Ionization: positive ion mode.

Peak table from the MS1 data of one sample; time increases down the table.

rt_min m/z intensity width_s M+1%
15.34 544.486 1.8e1 3 -
15.34 484.497 1.8e1 8 -
15.34 559.382 1.8e1 10 -
15.34 572.508 1.6e1 4 -
15.34 661.660 1.3e1 4 -
15.35 559.131 3.9e1 4 -
15.35 581.575 2.8e1 8 -
15.35 586.545 2.4e1 4 -
15.35 124.966 1.8e1 5 -
15.35 635.629 1.7e1 7 -
15.35 559.492 1.2e1 6 -
15.35 163.994 1.0e1 4 -
15.36 548.518 4.6e1 22 -
15.36 523.505 1.6e1 4 -
15.36 229.146 1.5e1 4 -
15.36 615.580 1.1e1 6 -
15.36 562.530 4.4e1 7 -
15.36 550.528 4.2e1 7 -
15.36 568.579 3.8e1 6 -
15.36 540.546 3.8e1 8 41
15.36 510.505 3.7e1 4 -
15.36 594.275 3.4e1 2 -
15.36 574.531 3.0e1 20 -
15.36 494.808 2.5e1 6 -
15.36 646.638 2.4e1 4 -
15.36 715.208 1.6e1 7 -
15.36 468.460 1.5e1 10 -
15.36 480.461 1.4e1 3 -
15.36 125.974 1.2e1 3 -
15.37 536.518 4.8e1 12 -
15.37 560.525 4.2e1 7 -
15.37 622.629 4.1e1 6 -
15.37 604.575 3.8e1 3 -
15.37 650.664 3.3e1 6 -
15.37 551.542 2.9e1 14 -
15.37 662.664 2.9e1 5 -
15.37 532.492 2.5e1 9 -
15.37 565.544 2.2e1 8 -
15.37 628.584 2.0e1 6 -
15.37 583.601 1.9e1 7 -
15.37 447.243 1.8e1 6 -
15.37 484.489 1.6e1 5 -
15.38 422.348 2.4e1 6 -
15.38 567.575 2.2e1 4 -
15.39 541.208 3.9e1 12 -
15.39 674.660 2.3e1 11 -
15.39 521.495 1.8e1 7 -
15.39 111.920 1.3e1 4 -
15.40 634.633 3.8e1 4 -
15.40 520.498 3.2e1 6 -
15.40 624.650 3.1e1 11 -
15.40 518.470 1.8e1 10 -
15.40 314.278 1.6e1 4 -
15.40 670.627 1.5e1 8 -
15.40 659.629 1.2e1 4 -
15.40 111.861 1.2e1 4 -
15.41 633.622 2.1e1 8 -
15.41 112.969 1.7e1 5 -
15.41 704.706 1.5e1 8 -
15.41 157.085 1.2e1 8 -
15.41 533.478 1.2e1 5 -
15.41 716.177 1.0e1 5 -
15.41 570.492 9.1e0 4 -
15.42 582.603 3.5e1 6 -
15.42 140.966 2.7e1 7 -
15.42 635.638 2.5e1 3 -
15.42 182.989 2.5e1 3 -
15.42 591.560 2.1e1 4 -
15.42 628.577 2.1e1 3 -
15.42 535.514 1.7e1 4 -
15.42 527.529 1.7e1 8 -
15.42 111.976 1.6e1 4 -
15.42 603.407 1.4e1 4 -
15.42 490.433 1.1e1 5 -
15.42 529.262 3.2e1 3 -
15.42 649.640 2.0e1 8 -
15.42 639.667 1.5e1 11 -
15.42 661.652 1.4e1 3 -
15.42 112.086 1.4e1 6 -
15.42 109.520 1.2e1 8 -
15.42 149.021 1.2e1 4 -
15.43 578.568 5.1e1 8 56
15.43 630.597 2.7e1 9 -
15.43 147.948 1.2e1 5 -
15.43 181.991 1.0e1 3 -
15.44 541.558 2.1e1 5 -
15.44 629.605 1.4e1 6 -
15.44 110.521 1.0e1 6 -
15.45 623.642 1.9e1 4 -
15.46 534.497 4.1e1 5 -
15.46 672.637 2.7e1 13 -
15.46 651.660 2.3e1 11 -
15.46 607.605 2.2e1 7 -
15.46 256.913 1.6e1 2 -
15.46 167.986 1.6e1 5 -
15.46 102.508 1.3e1 15 -
15.46 639.170 1.0e1 6 -
15.47 146.982 2.8e1 19 -
15.47 621.607 2.7e1 4 -
15.47 494.462 2.6e1 5 -
15.47 494.818 2.3e1 3 -
15.47 595.592 2.0e1 4 -
15.47 509.494 1.8e1 10 -
15.47 229.143 1.4e1 4 -
15.47 679.698 1.1e1 7 -
15.47 145.956 5.0e1 7 -
15.47 554.556 4.1e1 7 -
15.47 577.552 3.0e1 4 -
15.47 609.613 3.0e1 6 -
15.47 450.389 1.5e1 3 -
15.48 632.605 5.0e1 7 -
15.48 634.624 4.7e1 5 -
15.48 608.616 4.4e1 7 -
15.48 604.581 4.4e1 10 -
15.48 574.536 4.1e1 12 -
15.48 646.623 3.4e1 8 -
15.48 662.657 3.4e1 11 -
15.48 658.626 2.4e1 7 -
15.48 589.558 1.5e1 3 -
15.48 580.205 1.4e1 6 -
15.48 675.654 1.3e1 4 -
15.48 466.434 1.3e1 4 -
15.49 686.655 2.0e1 13 40
15.49 244.887 1.3e1 4 -
15.49 601.567 1.2e1 6 -
15.49 226.954 1.0e1 5 -
15.50 664.668 3.1e1 11 -
15.50 607.592 2.7e1 4 -
15.50 563.538 2.6e1 11 -
15.50 539.541 2.5e1 5 -
15.50 619.593 2.3e1 12 -
15.50 103.959 2.1e1 13 -
15.50 700.663 1.7e1 11 -
15.50 528.546 1.7e1 5 -
15.50 185.114 1.3e1 4 -
15.51 529.254 2.8e1 10 -
15.51 600.552 2.7e1 5 -
15.51 525.521 2.0e1 4 -
15.51 561.522 2.0e1 4 -
15.51 301.148 1.5e1 8 -
15.52 622.624 4.7e1 7 -
15.52 648.643 4.4e1 8 55
15.52 284.911 3.3e1 10 -
15.52 537.521 2.3e1 10 -
15.52 241.889 2.0e1 7 -
15.52 633.632 1.8e1 5 -
15.52 514.525 1.7e1 5 -
15.53 522.498 4.5e1 10 -
15.53 223.989 4.4e1 28 -
15.53 496.485 3.9e1 7 -
15.53 618.606 3.5e1 5 -
15.53 582.598 3.4e1 5 -
15.53 553.558 2.8e1 8 -
15.53 614.567 2.5e1 10 -
15.53 484.490 2.3e1 13 -
15.53 702.680 2.1e1 2 -
15.53 575.526 1.6e1 5 -
15.53 338.336 1.5e1 6 -
15.53 728.698 1.3e1 8 -
15.53 109.519 1.2e1 8 -
15.53 145.960 3.8e1 8 -
15.53 560.517 3.1e1 5 -
15.53 689.679 1.2e1 5 -
15.53 699.660 1.1e1 2 -
15.53 207.019 1.1e1 7 -
15.54 536.519 5.1e1 6 -
15.54 186.981 5.0e1 12 -
15.54 165.991 4.1e1 11 -
15.54 567.573 3.6e1 12 -
15.54 579.561 3.0e1 4 -
15.54 508.266 2.7e1 3 -
15.54 555.566 2.0e1 5 -
15.54 651.649 1.7e1 4 -
15.54 183.964 1.5e1 5 -
15.54 504.453 1.4e1 3 -
15.54 500.521 1.3e1 4 -
15.55 568.579 4.2e1 8 -
15.55 624.640 3.4e1 12 -
15.55 572.516 2.6e1 11 -
15.55 586.540 2.5e1 4 -
15.55 589.544 2.4e1 4 -
15.55 591.582 2.1e1 5 -
15.55 532.487 1.9e1 3 -
15.55 691.705 1.4e1 4 -
15.55 125.974 1.2e1 8 -
15.55 112.084 1.1e1 2 -
15.55 258.916 9.8e0 3 -
15.56 576.558 4.7e1 6 -
15.56 512.510 3.5e1 5 -
15.56 546.507 2.5e1 5 -
15.56 301.144 1.5e1 3 -
15.57 457.316 2.8e1 6 -
15.57 224.989 1.3e1 7 -
15.57 629.569 1.1e1 3 -
15.58 540.547 5.0e1 6 -
15.58 618.592 4.1e1 5 -
15.58 482.478 2.7e1 4 -
15.58 113.966 2.6e1 23 -
15.58 561.524 1.9e1 4 -
15.58 575.538 1.7e1 5 -
15.58 706.740 1.3e1 5 -
15.58 592.573 4.6e1 4 -
15.58 588.554 3.8e1 6 -
15.58 581.582 3.3e1 11 -
15.58 525.513 2.8e1 5 -
15.58 167.987 2.1e1 7 -
15.58 158.968 2.0e1 4 -
15.58 626.552 1.2e1 4 -
15.59 604.587 4.4e1 7 -
15.59 453.786 2.9e1 3 -
15.59 690.687 2.7e1 6 -
15.59 140.965 2.7e1 8 -
15.59 569.583 2.6e1 8 -
15.59 670.638 2.1e1 7 -
15.59 514.525 1.6e1 6 -
15.59 113.514 1.3e1 8 -
15.60 650.656 4.3e1 4 -
15.60 589.552 2.4e1 7 -
15.60 441.304 1.8e1 4 -
15.60 601.557 1.7e1 3 -
15.60 509.496 1.5e1 5 -
15.61 146.981 2.7e1 7 -
15.61 532.481 2.4e1 4 -
15.61 661.648 2.2e1 7 -
15.61 518.467 2.0e1 5 -
15.61 472.487 1.3e1 4 -
15.61 170.101 1.2e1 15 -
15.61 185.121 1.1e1 6 -
15.62 526.534 3.9e1 18 -
15.62 607.590 2.8e1 9 -
15.62 521.494 2.0e1 8 -
15.62 603.569 2.0e1 4 -
15.62 700.668 1.7e1 6 -
15.62 545.483 1.5e1 6 -
15.62 675.659 1.4e1 5 -
15.62 244.888 1.2e1 5 -
15.62 207.015 1.1e1 5 -
15.63 594.593 5.1e1 5 -
15.63 536.512 4.5e1 3 -
15.63 588.551 3.7e1 3 -
15.63 672.634 2.6e1 2 -
15.63 658.631 2.4e1 5 -
15.63 541.553 2.3e1 10 -
15.63 598.630 2.3e1 5 -
15.63 679.675 1.7e1 4 -
15.63 705.476 1.7e1 4 -
15.63 492.450 1.4e1 8 -
15.63 544.475 1.4e1 4 -
15.63 226.954 1.1e1 5 -
15.64 610.625 4.5e1 16 36
15.64 646.626 4.1e1 7 -
15.64 617.433 2.6e1 5 -
15.64 570.596 2.5e1 11 -
15.64 600.562 2.4e1 5 -
15.64 611.639 2.3e1 3 -
15.64 612.503 2.1e1 5 -
15.64 504.455 1.7e1 5 -
15.64 603.414 1.2e1 7 -
15.64 456.454 1.2e1 5 -
15.64 705.713 1.1e1 4 -
15.64 568.574 4.6e1 4 -
15.64 142.991 2.8e1 15 -
15.64 413.270 2.7e1 3 -
15.64 647.621 1.8e1 5 -
15.64 586.542 1.8e1 3 -
15.64 677.668 1.5e1 5 -
15.64 384.342 1.4e1 3 -
15.64 355.273 1.1e1 5 -
15.65 338.342 5.1e1 11 -
15.65 632.613 4.3e1 5 -
15.65 520.490 3.2e1 17 -
15.65 674.651 2.9e1 3 -
15.65 533.498 1.9e1 6 -
15.66 574.524 4.4e1 6 -
15.66 522.504 4.2e1 21 -
15.66 648.643 4.1e1 8 -
15.66 593.586 3.1e1 10 -
15.66 635.635 2.6e1 11 -
15.66 549.529 2.5e1 9 -
15.66 598.616 2.0e1 5 -
15.66 103.957 1.7e1 10 -
15.66 509.486 1.4e1 4 -
15.66 568.445 1.3e1 3 -
15.66 621.421 1.1e1 5 -
15.66 497.482 9.7e0 4 -
15.67 146.984 3.4e1 14 -
15.67 605.587 3.3e1 2 -
15.67 471.331 2.6e1 5 -
15.67 628.588 2.4e1 6 -
15.67 656.607 1.9e1 4 -
15.67 661.449 1.9e1 4 -
15.67 495.470 1.3e1 3 -
15.67 286.902 1.3e1 4 -
15.68 616.579 4.1e1 18 -
15.68 145.960 3.6e1 6 -
15.68 715.187 2.2e1 8 -
15.68 583.600 2.0e1 6 -
15.68 927.233 1.9e1 5 -
15.68 102.129 1.8e1 7 -
15.68 117.965 1.7e1 8 -
15.68 500.517 1.6e1 11 -
15.68 559.382 1.5e1 5 -
15.68 306.893 1.2e1 5 -
15.69 576.554 5.1e1 7 -
15.69 634.625 5.0e1 10 -
15.69 608.608 4.7e1 4 60
15.69 548.519 4.3e1 11 -
15.69 498.505 2.5e1 10 -
15.69 182.191 1.7e1 6 -
15.69 570.492 1.6e1 6 -
15.69 691.687 1.3e1 5 -
15.69 540.544 4.4e1 5 -
15.69 632.619 4.3e1 3 52
15.69 560.513 4.3e1 10 -
15.69 676.672 3.1e1 9 -
15.69 506.474 2.7e1 15 -
15.69 573.396 2.6e1 6 -
15.69 661.656 2.3e1 5 -
15.69 589.540 2.2e1 3 -
15.69 575.543 2.1e1 5 -
15.69 245.886 2.0e1 5 -
15.69 673.640 1.8e1 3 -
15.69 547.503 1.8e1 6 -
15.69 569.579 1.7e1 2 -
15.69 714.698 1.6e1 3 -
15.69 480.440 1.6e1 4 -
15.69 726.688 1.1e1 4 -
15.70 594.599 4.9e1 3 -
15.70 614.577 3.0e1 9 -
15.70 165.993 2.8e1 10 -
15.70 690.698 2.6e1 5 -
15.70 689.678 2.0e1 4 -
15.70 527.526 1.9e1 7 -
15.70 541.560 1.8e1 5 -
15.70 687.663 1.5e1 7 -
15.70 706.718 1.2e1 3 -
15.70 359.242 1.0e1 4 -
15.71 646.633 4.6e1 3 -
15.71 510.502 3.9e1 11 -
15.71 621.608 3.4e1 7 -
15.71 496.484 2.9e1 4 -
15.71 692.698 2.7e1 3 -
15.71 138.983 2.7e1 6 -
15.71 471.328 2.6e1 6 -
15.71 663.678 1.9e1 8 -
15.71 603.406 1.2e1 4 -
15.71 124.087 1.1e1 7 -
15.72 579.571 3.5e1 14 -
15.72 525.520 2.6e1 11 -
15.72 563.525 2.3e1 4 -
15.72 528.558 2.2e1 4 -
15.72 215.127 2.1e1 2 -
15.72 158.966 2.0e1 5 -
15.72 708.731 1.0e1 7 -
15.73 565.554 4.9e1 14 -
15.73 512.524 3.8e1 7 -
15.73 656.614 2.8e1 7 -
15.73 546.502 2.6e1 7 -
15.73 631.603 1.9e1 9 -
15.73 524.409 1.5e1 7 -
15.73 679.709 1.2e1 3 -
15.74 582.601 4.1e1 4 61
15.74 702.684 2.2e1 4 -
15.75 529.372 4.0e1 6 31
15.75 586.537 3.9e1 10 -
15.75 623.631 3.5e1 16 -
15.75 484.481 2.4e1 4 -
15.75 598.626 2.1e1 6 -
15.75 505.255 2.1e1 7 -
15.75 686.651 1.8e1 6 -
15.75 181.994 1.0e1 4 -
15.75 610.625 4.7e1 5 -
15.75 650.657 4.4e1 13 -
15.75 630.594 4.2e1 14 -
15.75 551.536 3.1e1 19 -
15.75 313.272 2.3e1 6 -
15.75 561.525 2.0e1 7 -
15.75 572.525 1.9e1 3 -
15.75 712.675 1.3e1 7 -
15.75 286.914 1.2e1 6 -
15.75 486.500 1.2e1 6 -
15.75 559.491 1.1e1 4 -
15.75 715.680 1.1e1 5 -
15.76 540.549 4.6e1 4 -
15.76 427.303 2.5e1 3 -
15.76 654.587 1.6e1 3 -
15.76 728.700 1.4e1 4 -
15.76 685.636 1.1e1 4 -
15.77 596.604 4.4e1 10 -
15.77 165.997 2.1e1 4 -
15.77 483.469 1.6e1 8 -
15.77 657.612 1.5e1 4 -
15.77 544.498 1.5e1 4 -
15.77 716.722 1.4e1 5 -
15.78 649.657 2.8e1 6 -
15.78 589.561 2.4e1 5 -
15.78 229.144 2.3e1 11 -
15.78 535.506 2.2e1 9 -
15.78 140.962 2.1e1 9 -
15.78 727.683 1.2e1 3 -
